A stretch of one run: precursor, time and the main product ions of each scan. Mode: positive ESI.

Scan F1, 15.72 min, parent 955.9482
        MZ   Relative
=====================
  581.2428         32
  582.2465         10
  637.3054        100
  638.3085         36
  639.3116          8

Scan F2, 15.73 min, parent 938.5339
        MZ   Relative
=====================
  142.1223          6
  185.1774         38
  186.1809          4
  240.2321          4
  255.2430         19
  272.2457        100
  273.2493         16
  302.2438         16
  637.3060          6

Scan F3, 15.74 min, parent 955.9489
        MZ   Relative
=====================
  581.2432         31
  582.2472         10
  637.3056        100
  638.3091         36
  639.3121          8

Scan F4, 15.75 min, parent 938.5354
        MZ   Relative
=====================
   73.0520          5
  142.1227          7
  185.1773         40
  186.1814          4
  229.1912          4
  255.2436         19
  272.2460        100
  273.2493         17
  302.2444         17
  581.2438          4
  637.3050          6
  938.5406          4

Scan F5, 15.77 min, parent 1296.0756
        MZ   Relative
=====================
  637.3059          8
  659.2872        100
  660.2912         37
  661.2929          8
  977.4333         21
  977.9364         21
  978.4379         13
  978.9389          5
 1292.5750          6
 1293.0775         10
 1293.5836         13
 1294.0812          9
 1296.0840         39

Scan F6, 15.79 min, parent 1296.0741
        MZ   Relative
=====================
  637.3055          8
  659.2869        100
  660.2905         34
  661.2933          7
  974.9437          4
  977.4343         21
  977.9355         22
  978.4384         15
  978.9377          5
 1292.5743          6
 1293.0787         11
 1293.5842         12
 1294.0901          8
 1296.0840         39

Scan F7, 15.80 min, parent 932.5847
        MZ   Relative
=====================
  272.2463          7
  296.2947         18
  393.0864         11
  525.1807         16
  526.1846          5
  581.2418         70
  582.2467         22
  637.3048        100
  638.3074         33
  639.3115          6
  932.5894         30

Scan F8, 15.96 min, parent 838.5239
        MZ   Relative
=====================
  184.1688          3
  212.2001          6
  234.1823          3
  255.0883          4
  283.1206          7
  298.1436          4
  326.1756          9
  328.1425         13
  356.1739         20
  357.1768          4
  397.1993          5
  415.2124          3
  425.2303          7
  443.2421          5
  510.2859          2
  583.3345          6
  611.3670          3
  652.3945         13
  653.3965          4
  680.4257          6
  765.4767          5
  838.5293        100

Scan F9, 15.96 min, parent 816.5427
        MZ   Relative
=====================
  184.1693          7
  212.2006         24
  272.1786          4
  288.1498         51
  289.1531          6
  306.1602         13
  316.1807         89
  317.1833         13
  334.1911         30
  335.1947          4
  357.2089          4
  385.2376          6
  403.2485          7
  543.3438        100
  544.3476         24
  571.3754         45
  572.3798         13

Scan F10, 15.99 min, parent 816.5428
        MZ   Relative
=====================
  184.1693          8
  212.2005         24
  288.1497         52
  289.1529          6
  306.1604         12
  316.1808         94
  317.1841         15
  334.1920         25
  335.1954          4
  375.2181          4
  385.2387          6
  403.2479          7
  543.3443        100
  544.3461         27
  545.3497          4
  571.3750         47
  572.3771         13

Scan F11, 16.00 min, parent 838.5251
        MZ   Relative
=====================
  212.2003          5
  234.1838          3
  255.0888          3
  283.1205          7
  298.1448          5
  326.1754          7
  328.1422         11
  356.1731         20
  357.1772          3
  397.1994          5
  415.2116          3
  425.2314          9
  443.2410          7
  492.2751          3
  510.2834          3
  565.3251          3
  583.3358          8
  652.3950         11
  653.3971          4
  680.4265          5
  765.4770          6
  838.5296        100

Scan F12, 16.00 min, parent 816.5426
        MZ   Relative
=====================
  184.1686          9
  212.2005         24
  272.1801          4
  288.1497         62
  289.1534          7
  290.1910          5
  306.1611         13
  316.1806        100
  317.1841         14
  334.1921         30
  335.1947          4
  385.2377          5
  403.2500          8
  543.3438         96
  544.3465         27
  545.3485          4
  571.3754         49
  572.3777         14

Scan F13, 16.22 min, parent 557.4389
        MZ   Relative
=====================
   85.1008          6
   95.0867          5
  109.1018          6
  112.0285         25
  131.0012          9
  157.1464          8
  197.1281          5
  223.0498         19
  244.2166         11
  245.1589         71
  254.1648         12
  323.2252         13
  341.2357         16
  359.2489          9
  378.2894        100
  378.7911         48
  379.2913         15
  415.2735         18
  557.4426         71

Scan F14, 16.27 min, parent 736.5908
        MZ   Relative
=====================
  245.1595          4
  378.2900         32
  378.7915         14
  381.2982        100
  382.3021         18
  557.4435         19
  557.9451         12
  558.4468          6

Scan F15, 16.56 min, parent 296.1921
        MZ   Relative
=====================
   95.0330         28
  102.0906         27
  108.0412         37
  122.0564         16
  179.1273         97
  211.1179         83
  223.1406        100
  266.1963         45
  296.1938         58

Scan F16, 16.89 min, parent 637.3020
        MZ   Relative
=====================
  147.1163         22
  163.0154          4
  260.9919         10
  310.1942          5
  337.0239         35
  338.0282          5
  340.1905         10
  358.2030          6
  393.0866         36
  394.0883          5
  637.3028        100

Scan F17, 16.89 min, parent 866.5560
        MZ   Relative
=====================
  212.1994          9
  234.1818          4
  283.1214          8
  326.1756          9
  338.1637          2
  356.1732         29
  357.1760          5
  425.2312         11
  443.2423          8
  484.2733          2
  520.3043          2
  538.3156          2
  593.3570          2
  596.3331          9
  597.3409          2
  611.3669         10
  612.3677          2
  680.4246         14
  681.4264          6
  793.5078          5
  794.5098          2
  866.5599        100

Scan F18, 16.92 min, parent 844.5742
        MZ   Relative
=====================
  212.2005         17
  316.1806        100
  317.1833         14
  334.1911         21
  385.2383          7
  403.2489          7
  571.3746         94
  572.3776         28
  573.3806          4

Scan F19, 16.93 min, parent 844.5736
        MZ   Relative
=====================
  212.2005         15
  316.1810         91
  317.1838         13
  334.1917         16
  385.2387          8
  403.2496          6
  571.3751        100
  572.3779         28
  573.3815          5

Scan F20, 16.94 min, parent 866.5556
        MZ   Relative
=====================
  212.2007          7
  234.1826          4
  283.1211         10
  326.1759         12
  338.1626          3
  356.1734         38
  357.1770          5
  425.2318         18
  426.2349          3
  443.2426          9
  520.3044          4
  538.3159          4
  563.3594          2
  593.3583          4
  596.3345          5
  611.3684         17
  612.3718          5
  680.4253         22
  681.4281          7
  793.5084          6
  794.5117          2
  866.5604        100

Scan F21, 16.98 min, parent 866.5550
        MZ   Relative
=====================
  212.2007          7
  234.1822          3
  283.1205          9
  326.1754         11
  338.1630          3
  356.1734         35
  357.1768          5
  425.2315         19
  426.2341          3
  443.2416          7
  479.2647          2
  520.3063          4
  538.3151          4
  593.3583          5
  596.3347          6
  611.3672         16
  612.3715          5
  680.4252         22
  681.4293          8
  793.5092          7
  794.5121          3
  866.5607        100

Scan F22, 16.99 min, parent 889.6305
        MZ   Relative
=====================
  212.2007         12
  316.1808         89
  317.1846         13
  334.1917         22
  385.2383          5
  403.2505          7
  571.3751        100
  572.3777         27
  573.3801          4
  889.6354         16

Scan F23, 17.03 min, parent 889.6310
        MZ   Relative
=====================
  212.2007         16
  234.1820         13
  250.1767          7
  316.1808         92
  317.1838         13
  334.1911         26
  335.1159          5
  379.1160          6
  385.2381          5
  403.2495          6
  571.3745        100
  572.3770         27
  573.3793          4
  889.6359         18

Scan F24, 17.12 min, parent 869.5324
        MZ   Relative
=====================
  212.2014         25
  336.1872         17
  354.1978         10
  356.1750         10
  372.2092         15
  406.2666         20
  424.2770          8
  436.2648         11
  438.2570         10
  454.2755          7
  466.2619         20
  467.2639          7
  468.2541          9
  484.2739         22
  485.2747          9
  566.3383          6
  596.3359        100
  597.3376         41
  598.3377         11
  866.5637         30
  867.5658         28
  869.5420          9

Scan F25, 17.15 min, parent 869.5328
        MZ   Relative
=====================
  212.2014         25
  336.1856         14
  354.1981          8
  356.1739          7
  372.2079         11
  406.2665         18
  424.2770          9
  436.2625         11
  438.2551         10
  454.2738          5
  466.2599         24
  467.2625          7
  468.2551          8
  484.2730         21
  485.2761          5
  594.3403          5
  596.3344        100
  597.3368         39
  598.3417          9
  866.5618         23
  867.5642         21
  869.5369          8

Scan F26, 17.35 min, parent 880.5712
        MZ   Relative
=====================
  212.2018          6
  226.2155          3
  234.1845          3
  248.1977          3
  283.1221         13
  312.1682          2
  326.1779         11
  340.1928          4
  356.1749         29
  357.1789          5
  370.1896         14
  425.2315          6
  439.2496          8
  443.2453          4
  457.2591          6
  611.3707          6
  625.3878          9
  626.3906          3
  694.4440         17
  695.4451          6
  807.5255          4
  880.5787        100

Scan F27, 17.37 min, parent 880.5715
        MZ   Relative
=====================
  212.2020          5
  226.2183          2
  234.1826          2
  283.1216          9
  326.1770          7
  338.1619          2
  340.1927          2
  356.1748         26
  357.1784          4
  370.1902         10
  425.2321          5
  439.2488          7
  443.2449          3
  457.2586          4
  538.3181          2
  611.3707          4
  625.3854          9
  626.3879          3
  694.4431         15
  695.4465          6
  807.5240          3
  880.5790        100

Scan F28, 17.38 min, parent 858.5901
        MZ   Relative
=====================
  212.2013         18
  226.2168         10
  316.1820        100
  317.1864         17
  330.1978         46
  331.2004          7
  334.1929         32
  335.1970          4
  348.2087         15
  399.2556          4
  403.2493          4
  417.2668          7
  571.3770         50
  572.3810         16
  585.3925         99
  586.3951         33
  587.3985          4

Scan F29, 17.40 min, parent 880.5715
        MZ   Relative
=====================
  212.2017          5
  234.1834          2
  283.1215          9
  326.1766          8
  340.1925          3
  356.1745         27
  357.1774          3
  370.1919         10
  425.2318          6
  439.2487          8
  443.2470          3
  457.2601          4
  537.3098          2
  538.3165          3
  607.3759          2
  611.3702          5
  625.3863          9
  626.3875          3
  694.4436         13
  695.4446          6
  807.5278          5
  880.5795        100

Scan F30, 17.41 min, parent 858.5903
        MZ   Relative
=====================
  212.2015         19
  226.2185          9
  272.1805          4
  316.1821         91
  317.1860         16
  330.1979         45
  331.2013          8
  334.1932         32
  335.1965          5
  348.2098         14
  399.2542          4
  403.2513          4
  417.2672          6
  571.3769         50
  572.3813         16
  585.3928        100
  586.3966         30
  587.3983          5

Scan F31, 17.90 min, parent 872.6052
        MZ   Relative
=====================
  212.2011         15
  240.2324         10
  316.1819        100
  317.1852         14
  334.1927         27
  344.2131         41
  345.2155          7
  362.2242         13
  385.2398          7
  403.2513          7
  571.3766         50
  572.3795         15
  599.4074         94
  600.4108         28
  601.4124          6

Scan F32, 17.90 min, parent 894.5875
        MZ   Relative
=====================
  212.2004          4
  234.1835          2
  283.1216          5
  311.1531          3
  326.1769          6
  354.2072          3
  356.1742         21
  357.1772          3
  384.2050         10
  425.2325          7
  443.2434          4
  453.2643          3
  611.3705          5
  639.4012          8
  640.4054          3
  680.4278          5
  681.4328          2
  708.4581         12
  709.4622          4
  821.5435          6
  822.5466          2
  894.5939        100

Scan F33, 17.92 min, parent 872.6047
        MZ   Relative
=====================
  212.2013         15
  240.2329         10
  316.1817        100
  317.1845         13
  334.1924         24
  344.2130         41
  345.2161          7
  362.2241         14
  385.2400          7
  403.2514          6
  571.3770         51
  572.3794         15
  599.4083         93
  600.4111         29
  601.4138          4

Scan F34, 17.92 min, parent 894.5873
        MZ   Relative
=====================
  212.2016          5
  234.1833          2
  240.2328          2
  283.1236          5
  311.1531          3
  326.1768          6
  354.2074          3
  356.1749         22
  357.1787          4
  384.2061          9
  425.2338          9
  443.2436          4
  453.2647          4
  611.3702          5
  621.3900          2
  639.4020          9
  640.4052          3
  680.4279          7
  708.4592         12
  709.4620          4
  821.5418          6
  894.5941        100

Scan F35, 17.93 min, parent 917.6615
        MZ   Relative
=====================
  212.2022         12
  240.2329          7
  316.1819         93
  317.1863         14
  334.1933         27
  344.2144         41
  345.2176          6
  362.2239         14
  385.2418          6
  403.2518          5
  571.3780         56
  572.3811         14
  599.4086        100
  600.4120         33
  601.4146          6
  917.6727         32

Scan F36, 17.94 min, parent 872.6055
        MZ   Relative
=====================
  212.2014         14
  240.2330         10
  316.1820        100
  317.1853         15
  334.1930         23
  344.2133         43
  345.2164          7
  362.2242         13
  385.2410          7
  403.2519          7
  571.3775         53
  572.3812         15
  599.4088         92
  600.4120         29
  601.4158          5

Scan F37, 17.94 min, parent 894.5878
        MZ   Relative
=====================
  212.2019          4
  234.1834          2
  283.1216          6
  311.1522          3
  326.1765          7
  354.2074          3
  356.1749         21
  357.1780          3
  384.2060         10
  425.2341          9
  443.2443          5
  453.2639          4
  471.2767          2
  611.3708          5
  639.4012         10
  640.4054          2
  680.4279          7
  708.4592         12
  709.4626          4
  821.5424          6
  822.5438          2
  894.5951        100

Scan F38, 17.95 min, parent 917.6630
        MZ   Relative
=====================
  212.2020         11
  240.2346          6
  316.1822         92
  317.1861         14
  334.1933         30
  344.2137         40
  345.2176          7
  362.2243         15
  385.2414          5
  403.2507          6
  571.3781         51
  572.3802         16
  599.4091        100
  600.4127         30
  601.4141          4
  917.6715         32

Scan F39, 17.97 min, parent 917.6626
        MZ   Relative
=====================
  212.2019         11
  240.2323          7
  316.1820         95
  317.1851         14
  334.1927         27
  335.1953          4
  344.2134         44
  345.2174          7
  362.2238         14
  385.2391          6
  403.2530          5
  431.2835          4
  571.3766         57
  572.3807         17
  599.4081        100
  600.4103         29
  601.4145          6
  917.6713         34

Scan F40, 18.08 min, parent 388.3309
        MZ   Relative
=====================
  102.0919          4
  284.2961         18
  388.3357        100

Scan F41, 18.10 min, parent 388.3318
        MZ   Relative
=====================
   86.0967          3
  102.0914          4
  284.2952         19
  388.3354        100

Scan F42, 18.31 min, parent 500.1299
        MZ   Relative
=====================
  193.0797         10
  195.0960          8
  207.0956          5
  209.1117          7
  271.0335          6
  289.0426          8
  293.0385         27
  295.0375         11
  303.0341         26
  305.0343          8
  306.0483          8
  307.0547         51
  308.0563          9
  309.0537         16
  317.0501         37
  319.0485         16
  500.1345        100

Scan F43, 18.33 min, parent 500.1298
        MZ   Relative
=====================
  193.0800         12
  195.0945          7
  207.0971          7
  209.1109         13
  271.0331          8
  275.0289         11
  277.0433          8
  287.0399          7
  289.0446         13
  291.0581          8
  293.0396         38
  295.0381         12
  303.0345         36
  305.0337         11
  306.0464          9
  307.0547         67
  308.0559         11
  309.0533         18
  317.0505         56
  318.0509          9
  319.0480         19
  500.1339        100

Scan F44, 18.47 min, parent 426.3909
        MZ   Relative
=====================
   86.0605         18
  338.3793          9
  348.3622          5
  366.3742        100
  367.3775         25
  408.3849         32
  409.3875          9
  426.3943          8

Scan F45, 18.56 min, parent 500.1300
        MZ   Relative
=====================
  179.0641         11
  193.0800         10
  195.0949          7
  209.1107          7
  275.0284         11
  277.0424          9
  289.0432         13
  291.0572          7
  292.0305          8
  293.0387         53
  294.0385          6
  295.0374         16
  303.0341         54
  305.0326         18
  306.0461          6
  307.0547         47
  308.0559          9
  309.0525         15
  317.0500         53
  318.0532          7
  319.0478         15
  500.1342        100

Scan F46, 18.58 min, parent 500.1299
        MZ   Relative
=====================
  179.0640         11
  193.0800         10
  195.0954          7
  209.1112          8
  275.0283         13
  277.0445          9
  289.0432         12
  291.0572          7
  292.0307          9
  293.0392         50
  294.0402          8
  295.0371         15
  303.0344         59
  304.0370          8
  305.0327         18
  306.0456          7
  307.0548         50
  308.0552          8
  309.0527         16
  317.0502         54
  319.0487         17
  500.1352        100

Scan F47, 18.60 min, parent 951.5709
        MZ   Relative
=====================
  206.1509          5
  293.2210          5
  336.1127          8
  337.1213          6
  364.1443          8
  365.1500          8
  366.1586          7
  396.1559          5
  949.5819         10
  951.5795        100

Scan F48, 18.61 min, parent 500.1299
        MZ   Relative
=====================
  179.0634          9
  193.0799         11
  195.0953          8
  275.0284         14
  277.0424          8
  287.0384          7
  289.0428         13
  292.0313          9
  293.0388         51
  294.0409          8
  295.0369         17
  303.0341         62
  304.0374          7
  305.0318         19
  306.0456          9
  307.0543         50
  308.0554          8
  309.0525         15
  317.0497         58
  318.0529          7
  319.0478         18
  500.1345        100

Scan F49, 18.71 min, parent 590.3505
        MZ   Relative
=====================
   86.0609          7
   88.0761          4
  100.0753          4
  114.0919          4
  127.1117          5
  157.1465         32
  158.1516          5
  189.1357          5
  197.0815         24
  212.2012          5
  227.2126         18
  244.2148        100
  245.2189         15
  274.2118          8
  454.2560          5
  504.2257          7

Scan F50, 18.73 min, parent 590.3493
        MZ   Relative
=====================
   86.0602          8
  100.0758          5
  114.0907          7
  157.1465         35
  158.1511          4
  189.1363          5
  197.0816          6
  227.2128         14
  244.2151        100
  245.2186         18
  274.2137          8
  504.2247         11
  534.2240          4

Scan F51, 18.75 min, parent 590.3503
        MZ   Relative
=====================
   86.0602          6
  114.0920          5
  157.1465         30
  158.1512          5
  227.2128         17
  244.2152        100
  245.2192         15
  274.2133          9
  453.7527          5
  504.2270          7
  505.2305          4

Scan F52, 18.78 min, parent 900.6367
        MZ   Relative
=====================
  212.2009          6
  240.2328         20
  316.1817         48
  317.1852          8
  334.1925         14
  344.2129         80
  345.2166         10
  362.2237         34
  413.2712          5
  431.2815          7
  599.4075        100
  600.4113         31
  627.4388         51
  628.4416         19

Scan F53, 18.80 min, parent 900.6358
        MZ   Relative
=====================
  212.2017          7
  240.2327         16
  316.1819         57
  317.1842          8
  334.1915         16
  344.2133         84
  345.2168         14
  362.2239         32
  363.2270          5
  403.2523          4
  413.2696          5
  431.2818          7
  599.4081        100
  600.4106         33
  601.4142          5
  627.4387         48
  628.4432         17

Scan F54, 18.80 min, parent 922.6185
        MZ   Relative
=====================
  212.2018          2
  240.2324          3
  262.2145          2
  311.1526          4
  326.1737          3
  354.2098          4
  356.1747         12
  384.2068         18
  385.2092          3
  425.2301          3
  443.2425          2
  453.2638          4
  471.2754          4
  639.4000          8
  640.4047          3
  667.4331          3
  708.4608         11
  709.4628          4
  736.4879          5
  849.5739          4
  850.5765          2
  922.6258        100

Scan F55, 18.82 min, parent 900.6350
        MZ   Relative
=====================
  212.2023          6
  240.2330         18
  316.1821         59
  317.1848          9
  334.1927         17
  344.2133         76
  345.2158         11
  362.2242         31
  363.2278          6
  413.2714          4
  431.2821          6
  571.3755          4
  599.4078        100
  600.4106         32
  601.4160          5
  627.4387         54
  628.4421         20

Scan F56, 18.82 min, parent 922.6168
        MZ   Relative
=====================
  240.2327          4
  311.1541          5
  326.1764          3
  354.2065          3
  356.1746         10
  384.2066         15
  425.2310          4
  453.2638          4
  471.2750          4
  639.3977          7
  667.4326          4
  708.4580          7
  709.4611          3
  736.4910          4
  849.5741          4
  922.6259        100

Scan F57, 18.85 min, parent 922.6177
        MZ   Relative
=====================
  326.1770          4
  356.1732         10
  384.2075          7
  639.3981          6
  736.4901          7
  849.5703          6
  922.6271        100

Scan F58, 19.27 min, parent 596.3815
        MZ   Relative
=====================
  296.1946          4
  327.0785         31
  328.0822          6
  383.1418         81
  384.1440         21
  439.2044         91
  440.2073         27
  495.2667         14
  496.2699          6
  551.3285        100
  552.3318         37
  553.3360          6
  596.3863         65

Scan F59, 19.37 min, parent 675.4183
        MZ   Relative
=====================
  115.0862          6
  675.4241        100

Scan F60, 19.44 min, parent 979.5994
        MZ   Relative
=====================
  206.1523          4
  247.0633          4
  262.2148          8
  264.0662          5
  276.1967          8
  278.2099          8
  293.2211          9
  364.1419         13
  365.1495         12
  366.1564          9
  383.1609          5
  396.1556          8
  679.3813          6
  977.6193          7
  979.6091        100

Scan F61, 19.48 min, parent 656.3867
        MZ   Relative
=====================
  226.0890          8
  240.2333         11
  244.1009          7
  268.0983          9
  270.1038         13
  286.1130          8
  288.1133         17
  295.1589         10
  312.1635          9
  313.1685         17
  324.1493         24
  325.1563         25
  327.1734         16
  357.1481         12
  411.2655         11
  415.2614          8
  429.2798         13
  596.3954         46
  597.4003         17
  626.3940         65
  627.3957         26
  656.3916        100

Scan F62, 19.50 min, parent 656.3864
        MZ   Relative
=====================
  155.1428          8
  240.2339         12
  268.1009          9
  270.1024         13
  288.1142         12
  295.1592         13
  312.1624         11
  313.1687         15
  324.1501         22
  325.1569         28
  326.1612          8
  327.1737         17
  357.1474         19
  411.2632          9
  415.2608          8
  429.2788         12
  483.3261          8
  596.3966         53
  597.3997         19
  626.3950         72
  627.3990         25
  656.3923        100

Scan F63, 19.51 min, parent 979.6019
        MZ   Relative
=====================
  247.0624          4
  260.1986          5
  262.2147          7
  264.0666          6
  266.0811          5
  276.1935          7
  278.2095          8
  282.0774          5
  284.0922          6
  293.2201          7
  322.2109          4
  350.1396          6
  364.1429         16
  365.1496         14
  366.1577         12
  394.1419          5
  396.1573          7
  397.1642          4
  413.1586          5
  679.3817          6
  977.6145          7
  979.6099        100

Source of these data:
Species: Burkholderia
Acquired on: impact
Preparation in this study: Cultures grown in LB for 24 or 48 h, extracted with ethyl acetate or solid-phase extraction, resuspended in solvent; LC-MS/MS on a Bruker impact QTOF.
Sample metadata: extract: ethyl acetate; medium: LB; time: 48 h; genotype: wild type; strain: Burkholderia cenocepacia K56-2
Project: Burkholderia trimethoprim LB
Accession: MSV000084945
